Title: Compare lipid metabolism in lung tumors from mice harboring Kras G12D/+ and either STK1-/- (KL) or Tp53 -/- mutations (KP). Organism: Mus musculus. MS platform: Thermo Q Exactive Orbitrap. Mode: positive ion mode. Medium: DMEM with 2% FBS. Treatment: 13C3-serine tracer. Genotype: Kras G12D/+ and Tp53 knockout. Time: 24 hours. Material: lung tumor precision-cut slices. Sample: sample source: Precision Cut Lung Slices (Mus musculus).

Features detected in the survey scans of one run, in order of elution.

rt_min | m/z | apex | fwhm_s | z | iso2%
11.03 | 895.530 | 6.7e5 | 5 | 1 | -
11.03 | 754.528 | 5.8e5 | 6 | - | -
11.03 | 716.462 | 4.5e5 | 6 | - | -
11.04 | 821.553 | 2.0e6 | 5 | 1 | -
11.04 | 1081.698 | 1.7e6 | 5 | 1 | 22
11.04 | 867.535 | 9.9e5 | 5 | 1 | -
11.05 | 561.524 | 1.6e6 | 5 | 1 | -
11.06 | 613.271 | 2.7e6 | 5 | 1 | -
11.06 | 696.474 | 2.5e6 | 5 | 1 | 16
11.06 | 1401.016 | 2.3e6 | 3 | 1 | 46
11.06 | 885.809 | 1.5e6 | 59 | - | -
11.06 | 862.579 | 1.2e6 | 6 | 1 | -
11.07 | 612.592 | 4.8e6 | 20 | 1 | -
11.07 | 745.498 | 3.2e6 | 5 | 1 | -
11.07 | 772.547 | 1.5e6 | 9 | 1 | -
11.07 | 1446.026 | 1.3e6 | 3 | 1 | 38
11.07 | 786.527 | 1.1e6 | 15 | - | -
11.07 | 1238.817 | 5.4e5 | 6 | - | -
11.07 | 636.459 | 5.0e5 | 5 | - | -
11.08 | 948.329 | 1.7e6 | 6 | 1 | -
11.08 | 775.548 | 1.2e6 | 8 | 1 | -
11.08 | 972.734 | 9.1e5 | 6 | 1 | 37
11.08 | 776.748 | 5.1e5 | 23 | - | -
11.08 | 658.525 | 4.7e5 | 7 | - | -
11.08 | 649.401 | 1.8e6 | 5 | 1 | -
11.08 | 1065.703 | 1.7e6 | 5 | 1 | 20
11.08 | 947.524 | 1.5e6 | 6 | 2 | -
11.08 | 757.537 | 1.3e6 | 7 | - | -
11.08 | 840.575 | 1.3e6 | 9 | 1 | -
11.08 | 776.579 | 1.1e6 | 6 | 1 | -
11.09 | 732.553 | 2.0e6 | 9 | 1 | -
11.09 | 805.537 | 1.9e6 | 5 | - | -
11.09 | 793.548 | 1.4e6 | 5 | - | -
11.09 | 1560.057 | 1.3e6 | 5 | 1 | 69
11.09 | 739.525 | 1.3e6 | 9 | - | -
11.09 | 823.547 | 1.2e6 | 4 | 1 | -
11.09 | 664.491 | 1.1e6 | 13 | - | -
11.09 | 1237.814 | 9.6e5 | 5 | - | -
11.09 | 802.558 | 8.9e5 | 5 | 1 | -
11.09 | 895.569 | 8.7e5 | 4 | 1 | -
11.09 | 1424.070 | 7.9e5 | 3 | 1 | -
11.09 | 635.538 | 6.6e5 | 4 | 1 | -
11.09 | 1279.824 | 6.3e5 | 6 | 1 | 45
11.09 | 673.229 | 6.1e5 | 8 | - | -
11.09 | 796.547 | 5.3e5 | 13 | - | -
11.09 | 887.820 | 5.3e5 | 29 | - | -
11.09 | 823.484 | 5.1e5 | 4 | - | -
11.10 | 723.540 | 3.0e6 | 6 | 1 | -
11.10 | 709.608 | 2.1e6 | 6 | - | -
11.10 | 802.538 | 1.4e6 | 8 | 1 | -
11.10 | 1032.727 | 1.0e6 | 5 | - | -
11.10 | 732.597 | 9.9e5 | 5 | 1 | -
11.10 | 968.529 | 8.7e5 | 6 | 2 | -
11.10 | 1674.088 | 8.5e5 | 4 | 1 | 60
11.10 | 1015.722 | 6.9e5 | 6 | - | -
11.10 | 736.547 | 5.8e5 | 5 | - | -
11.11 | 1263.829 | 2.8e6 | 5 | 1 | -
11.11 | 817.578 | 1.4e6 | 4 | - | -
11.11 | 639.534 | 1.1e6 | 6 | - | -
11.11 | 761.532 | 8.3e5 | 4 | - | -
11.11 | 800.550 | 5.3e5 | 9 | - | -
11.11 | 852.575 | 5.2e5 | 6 | 1 | -
11.12 | 960.531 | 4.3e6 | 5 | 2 | -
11.12 | 778.558 | 1.3e6 | 8 | - | -
11.12 | 536.277 | 5.9e5 | 7 | - | -
11.12 | 899.563 | 5.9e5 | 5 | - | -
11.13 | 1024.677 | 4.6e6 | 5 | 1 | 26
11.13 | 1229.772 | 2.0e6 | 6 | 1 | 36
11.13 | 512.277 | 1.6e6 | 5 | - | -
11.13 | 530.287 | 1.3e6 | 4 | 1 | -
11.13 | 916.590 | 8.5e5 | 5 | 1 | -
11.13 | 707.541 | 8.5e5 | 5 | - | -
11.13 | 888.594 | 7.2e5 | 5 | 1 | -
11.13 | 1006.666 | 6.7e5 | 4 | 1 | -
11.13 | 789.470 | 6.2e5 | 3 | - | -
11.13 | 822.527 | 5.4e5 | 8 | 1 | -
11.13 | 614.599 | 4.8e5 | 19 | - | -
11.13 | 760.584 | 4.7e5 | 11 | - | -
11.14 | 769.548 | 3.7e6 | 5 | 1 | -
11.14 | 659.511 | 1.8e6 | 5 | 1 | -
11.14 | 789.536 | 1.0e6 | 10 | - | -
11.14 | 1265.836 | 1.0e6 | 5 | - | -
11.14 | 790.538 | 9.7e5 | 7 | 1 | -
11.14 | 750.563 | 7.1e5 | 4 | - | -
11.14 | 1466.909 | 4.8e5 | 5 | 1 | -
11.15 | 954.605 | 6.6e5 | 5 | - | -
11.15 | 1472.050 | 6.1e5 | 5 | - | -
11.15 | 779.562 | 5.9e5 | 8 | - | -
11.15 | 681.454 | 4.5e5 | 3 | - | -
11.15 | 798.526 | 1.3e6 | 7 | 1 | -
11.15 | 1450.083 | 1.1e6 | 4 | 1 | 35
11.15 | 583.508 | 9.6e5 | 5 | - | -
11.15 | 544.303 | 9.5e5 | 5 | - | -
11.15 | 1586.073 | 8.3e5 | 5 | 1 | 62
11.15 | 660.495 | 7.6e5 | 5 | 1 | -
11.15 | 736.510 | 6.8e5 | 7 | 1 | -
11.15 | 640.537 | 6.8e5 | 6 | - | -
11.15 | 1427.031 | 6.3e5 | 5 | 1 | 63
11.15 | 962.538 | 5.5e5 | 7 | - | -
11.15 | 1406.078 | 5.1e5 | 4 | - | -
11.15 | 665.494 | 4.6e5 | 10 | - | -
11.15 | 513.280 | 4.6e5 | 6 | - | -
11.16 | 616.537 | 7.2e5 | 10 | - | -
11.16 | 699.560 | 5.7e5 | 8 | - | -
11.16 | 526.292 | 5.4e5 | 4 | - | -
11.16 | 680.545 | 5.3e5 | 6 | - | -
11.16 | 784.584 | 5.2e5 | 7 | - | -
11.16 | 878.619 | 5.0e5 | 3 | - | -
11.16 | 1457.040 | 4.9e5 | 6 | - | -
11.17 | 1498.057 | 4.7e6 | 4 | 1 | 46
11.17 | 726.503 | 4.5e6 | 6 | 1 | -
11.17 | 679.448 | 4.1e6 | 5 | 1 | -
11.17 | 708.552 | 3.6e6 | 6 | 1 | -
11.17 | 714.504 | 1.3e6 | 7 | - | -
11.17 | 771.564 | 1.0e6 | 5 | 1 | -
11.17 | 1520.038 | 8.7e5 | 4 | 1 | -
11.17 | 1515.085 | 8.2e5 | 4 | 1 | 55
11.17 | 787.530 | 8.0e5 | 2 | - | -
11.17 | 720.553 | 4.8e5 | 6 | - | -
11.17 | 731.520 | 4.7e5 | 4 | - | -
11.18 | 721.584 | 4.0e6 | 5 | - | -
11.18 | 677.558 | 2.9e6 | 5 | 1 | 34
11.18 | 723.591 | 7.5e5 | 3 | - | -
11.18 | 1629.116 | 5.8e5 | 3 | - | -
11.18 | 768.517 | 5.2e5 | 2 | 1 | -
11.18 | 1470.052 | 4.7e5 | 4 | 1 | -
11.19 | 615.534 | 1.5e6 | 5 | - | -
11.19 | 1660.088 | 1.0e6 | 4 | 1 | -
11.19 | 1555.079 | 4.6e5 | 3 | 1 | -
11.20 | 1408.037 | 3.1e6 | 4 | 1 | 43
11.20 | 897.621 | 2.7e6 | 4 | 1 | 15
11.20 | 1612.088 | 1.2e6 | 6 | 1 | 57
11.20 | 531.462 | 9.1e5 | 51 | 1 | -
11.20 | 1458.051 | 7.0e5 | 5 | 1 | -
11.21 | 722.587 | 1.8e6 | 5 | - | -
11.21 | 763.557 | 1.5e6 | 5 | 1 | -
11.21 | 854.553 | 1.3e6 | 18 | 1 | -
11.21 | 746.532 | 8.6e5 | 5 | 1 | -
11.21 | 1482.050 | 5.4e5 | 6 | 1 | -
11.22 | 774.563 | 4.6e6 | 5 | 1 | -
11.22 | 809.562 | 1.4e6 | 11 | 1 | -
11.22 | 698.556 | 1.2e6 | 8 | - | -
11.22 | 587.539 | 1.0e6 | 5 | - | -
11.22 | 1653.105 | 7.3e5 | 10 | 1 | -
11.22 | 973.539 | 7.1e5 | 3 | 1 | -
11.22 | 792.553 | 6.9e5 | 7 | - | -
11.22 | 764.506 | 5.8e5 | 6 | - | -
11.22 | 1636.088 | 2.4e6 | 4 | 1 | 66
11.22 | 933.545 | 1.4e6 | 5 | 1 | -
11.22 | 1591.078 | 1.2e6 | 6 | 1 | 46
11.22 | 622.479 | 7.1e5 | 7 | - | -
11.22 | 848.573 | 5.8e5 | 6 | - | -
11.23 | 1728.125 | 1.0e6 | 4 | - | -
11.23 | 647.422 | 6.1e5 | 5 | 1 | -
11.24 | 583.323 | 1.7e6 | 7 | - | -
11.24 | 1767.148 | 1.4e6 | 5 | 1 | 70
11.24 | 768.551 | 6.8e5 | 6 | - | -
11.24 | 925.515 | 5.6e5 | 9 | - | -
11.24 | 908.640 | 5.5e5 | 4 | - | -
11.24 | 855.653 | 4.6e5 | 4 | - | -
11.25 | 1750.121 | 4.9e6 | 6 | 1 | 61
11.25 | 1791.147 | 2.6e6 | 5 | 1 | 49
11.25 | 1777.130 | 2.2e6 | 6 | 1 | 16
11.25 | 882.570 | 1.6e6 | 6 | - | -
11.25 | 891.575 | 1.0e6 | 6 | - | -
11.25 | 760.548 | 7.8e5 | 6 | - | -
11.25 | 588.542 | 6.5e5 | 5 | - | -
11.25 | 853.557 | 5.8e5 | 6 | - | -
11.25 | 990.883 | 5.3e5 | 7 | - | -
11.25 | 579.292 | 4.7e5 | 4 | - | -
11.26 | 662.475 | 1.1e6 | 9 | 1 | -
11.27 | 718.582 | 9.3e5 | 4 | - | -
11.27 | 1649.083 | 9.0e5 | 10 | 1 | 106
11.27 | 907.637 | 7.9e5 | 6 | - | -
11.27 | 742.478 | 4.8e5 | 7 | - | -
11.28 | 890.572 | 5.5e6 | 7 | - | -
11.28 | 692.593 | 1.5e6 | 5 | - | -
11.28 | 603.293 | 1.4e6 | 6 | 1 | -
11.28 | 513.537 | 1.2e6 | 5 | - | -
11.28 | 883.574 | 1.1e6 | 3 | - | -
11.28 | 531.547 | 1.1e6 | 4 | - | -
11.28 | 1479.063 | 1.1e6 | 7 | 1 | 44
11.28 | 645.545 | 8.7e5 | 5 | - | -
11.28 | 795.558 | 8.3e5 | 10 | - | -
11.28 | 584.327 | 8.3e5 | 5 | - | -
11.28 | 857.572 | 7.9e5 | 8 | - | -
11.28 | 827.662 | 7.6e5 | 5 | - | -
11.28 | 686.511 | 7.0e5 | 3 | - | -
11.28 | 686.556 | 6.5e5 | 7 | - | -
11.28 | 986.900 | 6.1e5 | 7 | - | -
11.28 | 1020.800 | 5.8e5 | 10 | 1 | -
11.28 | 917.826 | 5.1e5 | 6 | - | -
11.28 | 961.898 | 5.1e5 | 5 | - | -
11.28 | 789.678 | 4.5e5 | 5 | - | -
11.29 | 928.832 | 4.7e6 | 55 | 1 | -
11.29 | 822.563 | 1.1e6 | 5 | - | -
11.29 | 1662.102 | 9.7e5 | 10 | 1 | 49
11.29 | 799.584 | 8.8e5 | 4 | - | -
11.29 | 936.837 | 7.1e5 | 20 | - | -
11.29 | 674.583 | 6.4e5 | 6 | - | -
11.29 | 979.851 | 5.8e5 | 31 | - | -
11.29 | 981.858 | 5.6e5 | 13 | - | -
11.29 | 619.559 | 4.9e5 | 3 | - | -
11.29 | 828.553 | 3.6e6 | 5 | 1 | -
11.29 | 931.841 | 3.1e6 | 29 | - | -
11.29 | 735.572 | 1.9e6 | 7 | - | -
11.29 | 1723.099 | 1.3e6 | 5 | 1 | 77
11.29 | 796.584 | 1.1e6 | 6 | - | -
11.29 | 932.769 | 7.4e5 | 6 | - | -
11.29 | 1680.130 | 5.7e5 | 6 | - | -
11.29 | 1503.064 | 4.6e5 | 13 | - | -
11.30 | 832.570 | 4.6e6 | 8 | 1 | 14
11.30 | 512.197 | 3.1e6 | 12 | - | -
11.30 | 794.552 | 2.3e6 | 6 | - | -
11.30 | 727.575 | 1.5e6 | 6 | - | -
11.30 | 888.008 | 1.3e6 | 5 | - | -
11.30 | 565.518 | 9.7e5 | 5 | - | -
11.30 | 955.841 | 8.7e5 | 13 | 1 | -
11.30 | 686.476 | 5.8e5 | 4 | - | -
11.30 | 737.531 | 5.4e5 | 3 | - | -
11.30 | 828.648 | 5.1e5 | 13 | 1 | -
11.30 | 935.825 | 4.8e5 | 24 | - | -
11.30 | 789.575 | 4.5e5 | 4 | 1 | -
11.31 | 765.537 | 4.7e6 | 16 | 1 | 25
11.31 | 1699.100 | 2.3e6 | 5 | - | -
11.31 | 649.400 | 1.9e6 | 4 | 1 | -
11.31 | 823.547 | 1.8e6 | 5 | 1 | -
11.31 | 856.569 | 1.4e6 | 8 | - | -
11.31 | 1773.004 | 1.0e6 | 4 | 1 | -
11.31 | 1652.096 | 7.8e5 | 6 | - | -
11.31 | 860.313 | 6.4e5 | 3 | - | -
11.31 | 851.563 | 6.1e5 | 13 | - | -
11.31 | 517.446 | 5.8e5 | 8 | - | -
11.31 | 912.836 | 4.8e5 | 7 | - | -
11.32 | 840.574 | 3.2e6 | 6 | 1 | 17
11.32 | 805.574 | 3.0e6 | 8 | 1 | -
11.32 | 813.976 | 2.0e6 | 6 | 2 | -
11.32 | 798.564 | 1.3e6 | 6 | - | -
11.32 | 890.816 | 1.3e6 | 49 | 1 | -
11.32 | 1679.119 | 9.1e5 | 6 | - | -
11.32 | 868.590 | 7.2e5 | 7 | 1 | -
11.32 | 894.830 | 7.0e5 | 15 | - | -
11.32 | 520.508 | 6.9e5 | 5 | - | -
11.32 | 958.821 | 6.6e5 | 7 | 1 | -
11.32 | 1008.894 | 6.4e5 | 7 | 1 | -
11.33 | 873.621 | 2.5e6 | 6 | 1 | -
11.33 | 856.595 | 2.4e6 | 5 | 1 | 23
11.33 | 1026.693 | 1.6e6 | 5 | 1 | 30
11.33 | 1261.814 | 1.4e6 | 6 | 1 | 48
11.33 | 1675.098 | 1.2e6 | 7 | 1 | 72
11.33 | 844.613 | 8.8e5 | 6 | 1 | 46
11.33 | 971.721 | 4.7e5 | 5 | - | -
11.34 | 1617.094 | 8.7e5 | 5 | 1 | -
11.34 | 861.809 | 7.6e5 | 14 | - | -
11.34 | 1626.945 | 7.5e5 | 8 | 1 | -
11.34 | 800.580 | 6.8e5 | 6 | - | -
11.34 | 1458.052 | 6.3e5 | 5 | 1 | -
11.34 | 1613.090 | 5.7e5 | 4 | 1 | -
11.34 | 637.499 | 5.6e5 | 4 | - | -
11.34 | 1629.097 | 4.9e5 | 8 | 1 | -
11.34 | 1611.084 | 4.7e5 | 3 | - | -
11.35 | 662.511 | 3.7e6 | 6 | 1 | -
11.35 | 1700.103 | 2.0e6 | 7 | 1 | 73
11.35 | 734.549 | 1.8e6 | 7 | - | -
11.35 | 887.004 | 1.8e6 | 7 | - | -
11.35 | 1434.052 | 1.7e6 | 5 | 1 | 41
11.35 | 776.520 | 1.3e6 | 6 | 1 | -
11.35 | 1529.079 | 1.3e6 | 5 | 1 | 50
11.35 | 797.530 | 1.2e6 | 6 | - | -
11.35 | 1588.086 | 1.0e6 | 5 | 1 | 37
11.35 | 1678.109 | 9.6e5 | 5 | - | -
11.35 | 814.979 | 7.0e5 | 7 | - | -
11.35 | 1553.079 | 6.7e5 | 4 | 1 | -
11.35 | 749.550 | 5.0e5 | 5 | - | -
11.35 | 1447.055 | 4.8e5 | 4 | - | -
11.35 | 799.547 | 5.4e6 | 5 | 1 | 12
11.35 | 1484.068 | 3.5e6 | 4 | 1 | 54
11.35 | 1505.078 | 2.3e6 | 5 | 1 | 42
11.35 | 736.490 | 2.2e6 | 6 | 1 | -
11.35 | 1422.052 | 1.0e6 | 4 | 1 | 38
11.35 | 1508.068 | 9.0e5 | 4 | 1 | -
11.35 | 563.539 | 8.9e5 | 9 | - | -
11.35 | 821.531 | 7.9e5 | 5 | 1 | -
11.35 | 935.561 | 5.6e5 | 4 | - | -
11.35 | 1551.085 | 4.7e5 | 6 | - | -
11.36 | 797.551 | 1.4e6 | 5 | - | -
11.36 | 970.718 | 8.0e5 | 8 | - | -
11.36 | 1600.078 | 6.3e5 | 7 | 1 | -
11.36 | 914.816 | 5.5e5 | 16 | - | -
11.36 | 760.510 | 4.5e5 | 4 | - | -
11.37 | 772.546 | 1.2e6 | 8 | - | -
11.37 | 1628.094 | 8.7e5 | 9 | - | -
11.37 | 826.727 | 6.8e5 | 26 | 1 | -
11.37 | 859.529 | 6.2e5 | 6 | - | -
11.37 | 824.579 | 6.1e5 | 8 | - | -
11.37 | 1612.089 | 5.7e5 | 6 | - | -
11.37 | 1542.073 | 5.1e5 | 5 | 1 | -
11.37 | 875.627 | 4.7e5 | 5 | - | -
11.38 | 813.572 | 3.6e6 | 5 | 1 | -
11.38 | 834.525 | 1.9e6 | 10 | - | -
11.38 | 789.575 | 1.4e6 | 3 | - | -
11.38 | 1587.084 | 7.6e5 | 6 | - | -
11.38 | 559.493 | 7.2e5 | 8 | - | -
11.38 | 823.567 | 6.7e5 | 8 | - | -
11.38 | 858.524 | 5.0e5 | 9 | - | -
11.39 | 796.548 | 2.9e6 | 5 | - | -
11.39 | 1624.078 | 8.8e5 | 8 | 1 | 109
11.39 | 783.574 | 8.7e5 | 3 | - | -
11.39 | 935.873 | 8.1e5 | 12 | - | -
11.39 | 1526.078 | 7.3e5 | 7 | 1 | 60
11.39 | 768.493 | 6.0e5 | 6 | - | -
11.40 | 923.637 | 1.6e6 | 5 | 1 | -
11.40 | 810.562 | 9.7e5 | 2 | - | -
11.40 | 1464.893 | 8.4e5 | 5 | 1 | 61
11.40 | 1627.088 | 7.7e5 | 8 | - | -
11.40 | 732.949 | 6.0e5 | 10 | - | -
11.40 | 694.479 | 5.2e5 | 4 | - | -
11.40 | 827.591 | 4.8e5 | 3 | - | -
11.41 | 591.534 | 5.2e6 | 6 | 1 | 8
11.41 | 780.573 | 1.4e6 | 3 | - | -
11.41 | 930.840 | 1.3e6 | 9 | - | -
11.41 | 835.529 | 1.3e6 | 12 | - | -
11.41 | 819.595 | 1.1e6 | 9 | - | -
11.41 | 736.585 | 1.1e6 | 5 | - | -
11.41 | 897.520 | 8.9e5 | 5 | 2 | -
11.41 | 811.530 | 7.3e5 | 6 | - | -
11.41 | 825.693 | 7.2e5 | 13 | - | -
11.41 | 773.552 | 6.0e5 | 15 | - | -
11.41 | 698.557 | 5.8e5 | 6 | 1 | -
11.41 | 1498.112 | 5.4e5 | 4 | 1 | -
11.41 | 1793.032 | 4.8e5 | 4 | 1 | -
11.42 | 715.575 | 4.9e6 | 6 | 1 | 13
11.42 | 984.895 | 2.6e6 | 26 | 1 | -
11.42 | 823.989 | 1.6e6 | 4 | 2 | -
11.42 | 932.843 | 1.6e6 | 27 | - | -
11.42 | 752.726 | 1.4e6 | 9 | 1 | 23
11.42 | 893.826 | 1.2e6 | 6 | - | -
11.42 | 774.710 | 1.1e6 | 9 | 1 | -
11.42 | 932.864 | 9.6e5 | 9 | 1 | -
11.42 | 595.559 | 9.4e5 | 6 | - | -
11.42 | 814.594 | 9.1e5 | 5 | - | -
11.42 | 850.559 | 7.8e5 | 9 | - | -
11.42 | 786.563 | 7.4e5 | 3 | - | -
11.42 | 801.563 | 7.1e5 | 5 | - | -
11.42 | 917.826 | 5.7e5 | 6 | - | -
11.42 | 1647.976 | 5.2e5 | 4 | - | -
11.42 | 858.753 | 4.9e5 | 7 | 1 | -
11.42 | 734.568 | 4.0e6 | 7 | - | -
11.42 | 768.579 | 3.7e6 | 5 | 1 | 13
11.42 | 784.584 | 3.4e6 | 5 | 1 | 12
11.42 | 745.585 | 1.5e6 | 5 | 1 | -
11.42 | 1281.840 | 1.4e6 | 5 | 1 | -
11.42 | 918.605 | 1.1e6 | 12 | - | -
11.42 | 738.542 | 1.0e6 | 5 | 1 | -
11.42 | 763.548 | 9.8e5 | 6 | 1 | -
11.42 | 741.542 | 8.7e5 | 4 | - | -
11.42 | 960.894 | 7.0e5 | 20 | 1 | -
11.42 | 1704.122 | 7.0e5 | 11 | 1 | -
11.42 | 908.640 | 6.7e5 | 4 | - | -
11.42 | 547.472 | 5.0e5 | 14 | - | -
11.43 | 886.822 | 1.5e6 | 18 | 1 | -
11.43 | 1534.084 | 1.2e6 | 6 | 1 | -
11.43 | 892.589 | 9.9e5 | 6 | - | -
11.43 | 842.590 | 9.4e5 | 4 | 1 | -
11.43 | 772.513 | 5.4e5 | 4 | - | -
11.43 | 936.876 | 5.1e5 | 18 | - | -
11.43 | 1619.105 | 4.7e5 | 9 | 1 | -
11.44 | 781.573 | 3.9e6 | 8 | - | -
11.44 | 746.533 | 3.7e6 | 7 | - | -
11.44 | 534.487 | 1.0e6 | 4 | 1 | -
11.44 | 1256.792 | 8.9e5 | 4 | 1 | -
11.44 | 1778.149 | 5.0e5 | 4 | 1 | -
11.44 | 714.542 | 5.0e5 | 6 | - | -
11.44 | 805.605 | 4.9e5 | 3 | - | -
11.45 | 516.425 | 1.8e6 | 4 | 1 | -
11.45 | 760.584 | 1.5e6 | 6 | 1 | -
11.45 | 934.822 | 9.7e5 | 6 | - | -
11.45 | 933.848 | 8.9e5 | 24 | - | -
11.45 | 978.847 | 7.8e5 | 20 | - | -
11.45 | 672.540 | 7.0e5 | 15 | - | -
11.45 | 782.723 | 5.9e5 | 14 | - | -
11.45 | 990.884 | 5.3e5 | 6 | 1 | -
11.45 | 841.667 | 4.7e5 | 4 | - | -
11.45 | 1020.802 | 4.5e5 | 5 | - | -
11.46 | 742.537 | 3.0e6 | 15 | 1 | -
11.46 | 564.429 | 1.9e6 | 4 | 1 | -
11.46 | 818.592 | 1.8e6 | 8 | - | -
11.46 | 589.555 | 1.4e6 | 5 | - | -
11.46 | 860.806 | 1.2e6 | 8 | - | -
11.46 | 907.636 | 1.0e6 | 6 | - | -
11.46 | 826.536 | 7.8e5 | 5 | 1 | -
11.46 | 698.665 | 7.2e5 | 7 | - | -
11.46 | 877.579 | 6.2e5 | 4 | - | -
11.46 | 1728.128 | 4.7e5 | 5 | - | -
11.46 | 746.570 | 4.6e5 | 5 | - | -
11.47 | 646.581 | 3.6e6 | 8 | 1 | 10
11.47 | 835.621 | 3.1e6 | 4 | 1 | -
11.47 | 747.535 | 1.9e6 | 7 | - | -
11.47 | 740.518 | 1.7e6 | 10 | - | -
11.47 | 782.577 | 1.6e6 | 7 | - | -
